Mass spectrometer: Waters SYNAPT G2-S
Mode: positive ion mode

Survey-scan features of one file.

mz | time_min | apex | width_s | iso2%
288.202 | 4.18 | 1.1e3 | 97 | -
549.943 | 4.18 | 9.7e2 | 38 | -
343.199 | 4.18 | 9.4e2 | 21 | -
412.960 | 4.18 | 6.9e2 | 21 | -
100.957 | 4.18 | 6.8e2 | 17 | -
217.104 | 4.27 | 8.6e3 | 17 | -
245.058 | 4.27 | 2.2e3 | 30 | -
230.157 | 4.27 | 1.4e3 | 26 | -
245.093 | 4.27 | 1.1e3 | 29 | -
357.212 | 4.27 | 1.1e3 | 26 | -
475.237 | 4.27 | 9.2e2 | 17 | -
369.175 | 4.27 | 7.4e2 | 24 | -
543.280 | 4.33 | 3.2e3 | 21 | -
578.303 | 4.33 | 3.2e3 | 25 | -
616.306 | 4.33 | 1.9e3 | 26 | -
382.728 | 4.33 | 1.8e3 | 29 | -
530.770 | 4.33 | 1.7e3 | 42 | -
306.659 | 4.33 | 9.6e2 | 33 | -
130.065 | 4.41 | 9.2e3 | 12 | -
115.054 | 4.41 | 9.1e3 | 12 | -
117.058 | 4.41 | 9.0e3 | 12 | -
243.044 | 4.41 | 8.9e3 | 16 | -
160.076 | 4.41 | 8.5e3 | 12 | -
205.097 | 4.41 | 5.3e3 | 12 | -
117.070 | 4.41 | 4.0e3 | 12 | -
210.052 | 4.41 | 2.9e3 | 12 | -
841.081 | 4.41 | 2.0e3 | 38 | -
425.239 | 4.41 | 2.0e3 | 38 | -
166.086 | 4.41 | 2.0e3 | 25 | -
524.249 | 4.41 | 1.3e3 | 25 | -
363.197 | 4.41 | 9.6e2 | 38 | -
207.113 | 4.47 | 9.6e3 | 17 | -
353.184 | 4.47 | 1.8e3 | 35 | -
616.317 | 4.47 | 1.5e3 | 54 | -
439.011 | 4.47 | 1.2e3 | 33 | -
294.591 | 4.53 | 8.6e3 | 25 | -
461.081 | 4.53 | 5.9e3 | 43 | -
730.113 | 4.53 | 5.8e3 | 16 | -
341.119 | 4.53 | 2.8e3 | 38 | -
355.187 | 4.53 | 1.8e3 | 21 | -
373.200 | 4.53 | 1.6e3 | 38 | -
285.098 | 4.53 | 1.6e3 | 33 | -
840.079 | 4.62 | 6.3e3 | 30 | -
420.039 | 4.62 | 4.2e3 | 43 | -
412.557 | 4.62 | 3.6e3 | 33 | -
825.112 | 4.62 | 3.0e3 | 38 | -
493.019 | 4.62 | 2.7e3 | 30 | -
537.276 | 4.62 | 2.1e3 | 80 | -
812.614 | 4.62 | 2.0e3 | 21 | -
391.203 | 4.62 | 1.9e3 | 21 | -
842.075 | 4.62 | 1.9e3 | 25 | -
823.607 | 4.62 | 1.7e3 | 30 | -
531.267 | 4.62 | 1.7e3 | 89 | -
588.031 | 4.62 | 1.6e3 | 21 | -
639.200 | 4.68 | 6.1e3 | 17 | -
805.401 | 4.68 | 5.2e3 | 22 | -
478.782 | 4.68 | 3.9e3 | 17 | -
477.046 | 4.68 | 3.5e3 | 43 | -
846.091 | 4.68 | 3.2e3 | 43 | -
633.315 | 4.68 | 2.5e3 | 33 | -
315.108 | 4.68 | 2.0e3 | 47 | -
439.516 | 4.68 | 1.8e3 | 35 | -
564.287 | 4.68 | 1.6e3 | 21 | -
431.529 | 4.68 | 1.4e3 | 35 | -
515.251 | 4.68 | 1.3e3 | 64 | -
481.954 | 4.68 | 9.5e2 | 30 | -
479.092 | 4.76 | 4.5e3 | 33 | -
359.130 | 4.76 | 2.7e3 | 59 | -
496.253 | 4.76 | 2.1e3 | 38 | -
659.321 | 4.76 | 2.0e3 | 47 | -
430.215 | 4.76 | 2.0e3 | 33 | -
605.283 | 4.76 | 1.7e3 | 25 | -
664.295 | 4.76 | 1.2e3 | 26 | -
457.110 | 4.82 | 6.1e3 | 37 | -
647.319 | 4.82 | 4.1e3 | 47 | -
469.244 | 4.82 | 3.4e3 | 21 | -
621.256 | 4.82 | 3.3e3 | 30 | -
114.092 | 4.82 | 2.0e3 | 21 | -
488.259 | 4.82 | 1.7e3 | 59 | -
572.300 | 4.82 | 1.3e3 | 33 | -
484.249 | 4.82 | 1.2e3 | 47 | -
383.207 | 4.91 | 5.8e3 | 26 | -
510.607 | 4.91 | 4.9e3 | 21 | -
567.307 | 4.91 | 4.3e3 | 26 | -
460.254 | 4.91 | 3.0e3 | 47 | -
568.287 | 4.91 | 2.5e3 | 30 | -
529.262 | 4.91 | 2.4e3 | 43 | -
116.071 | 4.97 | 1.0e4 | 21 | -
279.093 | 4.97 | 8.7e3 | 519 | -
251.136 | 4.97 | 4.3e3 | 21 | -
451.229 | 4.97 | 4.0e3 | 33 | -
539.269 | 4.97 | 2.7e3 | 21 | -
536.274 | 4.97 | 2.5e3 | 42 | -
273.118 | 4.97 | 2.3e3 | 25 | -
489.242 | 4.97 | 2.3e3 | 46 | -
235.060 | 4.97 | 2.2e3 | 33 | -
520.116 | 4.97 | 2.0e3 | 54 | -
670.309 | 4.97 | 1.6e3 | 25 | -
637.339 | 4.97 | 1.5e3 | 30 | -
526.259 | 4.97 | 1.3e3 | 26 | -
502.256 | 4.97 | 1.3e3 | 30 | -
551.298 | 5.03 | 7.6e3 | 16 | -
637.327 | 5.03 | 6.8e3 | 26 | -
640.255 | 5.03 | 5.7e3 | 21 | -
666.285 | 5.03 | 5.2e3 | 21 | -
174.058 | 5.03 | 4.7e3 | 21 | -
645.296 | 5.03 | 3.0e3 | 21 | -
657.306 | 5.03 | 2.4e3 | 33 | -
618.322 | 5.03 | 2.2e3 | 33 | -
601.302 | 5.03 | 2.0e3 | 42 | -
629.312 | 5.03 | 1.5e3 | 38 | -
568.300 | 5.03 | 9.4e2 | 33 | -
472.267 | 5.11 | 6.7e3 | 12 | -
507.264 | 5.11 | 3.4e3 | 47 | -
646.329 | 5.11 | 3.1e3 | 21 | -
129.102 | 5.11 | 2.3e3 | 190 | -
431.225 | 5.11 | 2.1e3 | 38 | -
195.912 | 5.11 | 1.9e3 | 255 | -
666.314 | 5.11 | 1.9e3 | 16 | -
465.736 | 5.11 | 1.7e3 | 26 | -
620.307 | 5.11 | 1.6e3 | 33 | -
566.291 | 5.11 | 1.4e3 | 33 | -
664.269 | 5.17 | 4.5e3 | 17 | -
627.315 | 5.17 | 4.4e3 | 17 | -
391.207 | 5.17 | 2.8e3 | 35 | -
525.261 | 5.17 | 2.6e3 | 33 | -
490.265 | 5.17 | 2.3e3 | 51 | -
519.091 | 5.17 | 1.9e3 | 51 | -
462.741 | 5.17 | 1.9e3 | 33 | -
191.940 | 5.17 | 1.6e3 | 182 | -
642.321 | 5.17 | 1.5e3 | 35 | -
647.293 | 5.17 | 1.5e3 | 17 | -
520.240 | 5.17 | 1.4e3 | 35 | -
501.268 | 5.17 | 1.3e3 | 59 | -
576.276 | 5.17 | 1.3e3 | 72 | -
591.295 | 5.17 | 1.2e3 | 43 | -
171.113 | 5.17 | 1.1e3 | 26 | -
475.123 | 5.26 | 6.5e3 | 59 | -
453.143 | 5.26 | 2.6e3 | 56 | -
523.570 | 5.26 | 2.6e3 | 37 | -
581.292 | 5.26 | 2.4e3 | 43 | -
619.104 | 5.26 | 2.1e3 | 42 | -
275.069 | 5.26 | 1.9e3 | 59 | -
583.287 | 5.26 | 1.8e3 | 26 | -
189.033 | 5.26 | 1.7e3 | 51 | -
361.138 | 5.26 | 1.4e3 | 35 | -
722.325 | 5.26 | 1.3e3 | 30 | -
701.345 | 5.26 | 1.2e3 | 47 | -
508.103 | 5.32 | 8.7e3 | 35 | -
519.112 | 5.32 | 8.4e3 | 51 | -
428.035 | 5.32 | 7.1e3 | 38 | -
442.747 | 5.32 | 4.7e3 | 38 | -
516.087 | 5.32 | 4.2e3 | 30 | -
576.788 | 5.32 | 2.7e3 | 17 | -
350.100 | 5.32 | 2.3e3 | 56 | -
552.277 | 5.32 | 2.0e3 | 26 | -
646.286 | 5.32 | 1.7e3 | 30 | -
623.301 | 5.32 | 1.6e3 | 63 | -
500.249 | 5.32 | 1.5e3 | 54 | -
458.249 | 5.32 | 1.5e3 | 42 | -
602.304 | 5.32 | 1.4e3 | 38 | -
661.299 | 5.32 | 1.4e3 | 33 | -
687.324 | 5.32 | 1.2e3 | 26 | -
480.242 | 5.40 | 4.7e3 | 33 | -
381.210 | 5.40 | 2.8e3 | 54 | -
560.281 | 5.40 | 2.1e3 | 30 | -
683.269 | 5.40 | 2.1e3 | 51 | -
665.323 | 5.40 | 1.7e3 | 43 | -
593.292 | 5.40 | 1.7e3 | 30 | -
554.258 | 5.40 | 1.2e3 | 38 | -
558.294 | 5.40 | 1.2e3 | 42 | -
427.192 | 5.40 | 1.2e3 | 21 | -
555.265 | 5.40 | 1.2e3 | 30 | -
494.258 | 5.46 | 3.9e3 | 21 | -
601.332 | 5.46 | 3.1e3 | 16 | -
662.334 | 5.46 | 2.6e3 | 77 | -
529.270 | 5.46 | 2.5e3 | 21 | -
635.302 | 5.46 | 2.2e3 | 25 | -
658.332 | 5.46 | 2.2e3 | 42 | -
463.234 | 5.46 | 2.0e3 | 33 | -
532.267 | 5.46 | 1.7e3 | 37 | -
661.286 | 5.46 | 1.5e3 | 54 | -
667.316 | 5.46 | 1.4e3 | 59 | -
486.246 | 5.46 | 1.4e3 | 42 | -
481.276 | 5.52 | 6.8e3 | 21 | -
246.123 | 5.52 | 6.3e3 | 12 | -
640.331 | 5.52 | 4.6e3 | 21 | -
531.271 | 5.52 | 4.1e3 | 16 | -
572.289 | 5.52 | 1.9e3 | 35 | -
514.250 | 5.52 | 1.9e3 | 89 | -
609.282 | 5.52 | 1.8e3 | 21 | -
608.953 | 5.52 | 1.7e3 | 21 | -
648.316 | 5.52 | 1.6e3 | 35 | -
631.313 | 5.52 | 1.6e3 | 17 | -
465.277 | 5.61 | 8.9e3 | 25 | -
590.298 | 5.61 | 5.1e3 | 42 | -
633.329 | 5.61 | 3.4e3 | 21 | -
491.243 | 5.61 | 3.0e3 | 75 | -
573.280 | 5.61 | 2.6e3 | 77 | -
611.291 | 5.61 | 2.0e3 | 42 | -
